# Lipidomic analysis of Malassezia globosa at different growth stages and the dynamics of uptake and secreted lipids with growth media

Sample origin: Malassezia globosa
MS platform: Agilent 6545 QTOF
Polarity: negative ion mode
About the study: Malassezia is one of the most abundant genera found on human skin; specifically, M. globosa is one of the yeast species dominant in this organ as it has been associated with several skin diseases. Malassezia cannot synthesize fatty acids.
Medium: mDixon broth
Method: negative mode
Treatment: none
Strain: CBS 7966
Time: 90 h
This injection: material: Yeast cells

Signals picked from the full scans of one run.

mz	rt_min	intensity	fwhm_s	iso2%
159.009	15.17	1.5e4	528	-
205.014	15.17	5.7e3	216	-
130.017	15.18	7.6e3	59	-
561.491	15.18	2.7e3	9	-
246.027	15.20	2.2e3	2	-
131.014	15.21	9.4e3	390	-
203.016	15.21	4.7e3	80	-
149.004	15.22	2.2e3	7	-
201.022	15.25	2.3e3	14	-
249.021	15.26	2.4e3	7	-
175.003	15.30	5.0e3	120	22
175.021	15.41	2.4e3	3	-
133.009	15.47	2.7e3	4	-
147.009	15.63	2.6e3	6	-
1154.266	15.75	2.1e3	4	-
657.394	15.85	2.3e3	8	-
130.000	16.05	5.7e3	165	-
639.538	16.18	4.0e3	6	19
685.544	16.18	2.2e3	5	19
613.522	16.21	2.1e3	6	-
132.013	16.45	2.5e3	5	-
156.014	16.50	2.4e3	5	-
529.465	16.51	5.1e3	7	-
530.468	16.53	2.1e3	6	-
745.613	16.54	3.2e3	10	-
311.170	16.55	3.5e3	8	-
727.502	16.64	2.7e3	6	-
657.515	16.65	2.1e3	6	-
313.079	16.69	2.3e3	4	-
239.060	16.69	2.8e3	5	-
530.321	16.74	2.6e3	6	-
515.323	16.82	8.0e3	219	-
143.901	17.00	2.7e3	4	-
130.996	17.04	1.0e4	297	-
516.325	17.04	3.4e3	112	-
713.623	17.14	3.0e3	5	-
113.003	17.23	2.1e3	3	-
115.921	17.31	3.5e3	38	-
514.326	17.32	5.4e3	172	-
968.005	17.51	3.7e3	143	-
460.315	17.53	2.8e3	18	-
531.318	17.54	3.5e3	165	27
104.997	17.55	3.1e3	16	-
239.060	17.61	2.2e3	8	-
165.041	17.64	2.7e3	6	-
746.616	17.72	2.5e3	15	-
146.012	17.93	2.2e3	9	-
191.016	18.01	2.0e3	5	-
461.311	18.12	4.4e3	54	-
685.546	18.13	4.3e3	5	12
754.536	18.14	2.9e3	5	-
755.533	18.14	5.2e3	6	22
132.923	18.19	2.7e3	34	-
485.317	18.24	3.8e3	57	-
1011.873	18.27	2.9e3	6	-
1012.878	18.28	2.7e3	5	-
187.004	18.31	2.2e3	2	-
239.060	18.47	3.7e3	5	-
223.029	18.47	2.4e3	5	-
165.041	18.47	3.4e3	4	-
313.079	18.49	2.3e3	4	-
143.901	18.52	2.7e3	44	-
104.997	18.64	2.3e3	35	-
139.007	18.70	2.8e3	1	-
857.727	18.74	2.6e3	6	-
233.009	18.80	2.1e3	7	-
103.002	18.87	3.2e3	34	-
1012.878	18.92	2.5e3	6	-
1011.874	18.94	3.8e3	6	-
203.016	19.03	3.0e3	6	-
204.018	19.18	2.7e3	4	-
239.060	19.23	3.6e3	7	-
313.079	19.23	2.4e3	6	-
223.029	19.24	2.4e3	7	-
165.041	19.25	3.1e3	6	-
1034.909	19.26	3.1e3	5	-
1033.907	19.29	4.3e3	6	-
202.019	19.41	2.4e3	7	-
713.578	19.50	3.5e3	7	-
783.564	19.50	4.9e3	6	-
488.313	19.51	1.3e4	303	-
233.009	19.72	2.3e3	10	-
473.313	19.72	2.1e3	7	-
187.004	19.73	2.3e3	8	-
763.685	19.83	5.5e3	5	20
313.079	19.93	2.5e3	5	-
239.060	19.93	3.5e3	6	-
165.041	19.94	2.7e3	6	-
223.028	19.96	2.3e3	7	-
325.185	19.97	4.6e3	209	-
191.016	20.17	2.0e3	8	-
337.207	20.19	2.4e3	2	-
104.997	20.28	2.1e3	11	-
147.009	20.31	2.3e3	3	-
133.009	20.32	2.0e3	2	-
205.015	20.35	2.5e3	5	-
203.016	20.38	2.1e3	2	-
460.315	20.41	2.4e3	32	-
175.004	20.43	2.0e3	10	-
461.311	20.45	4.1e3	34	-
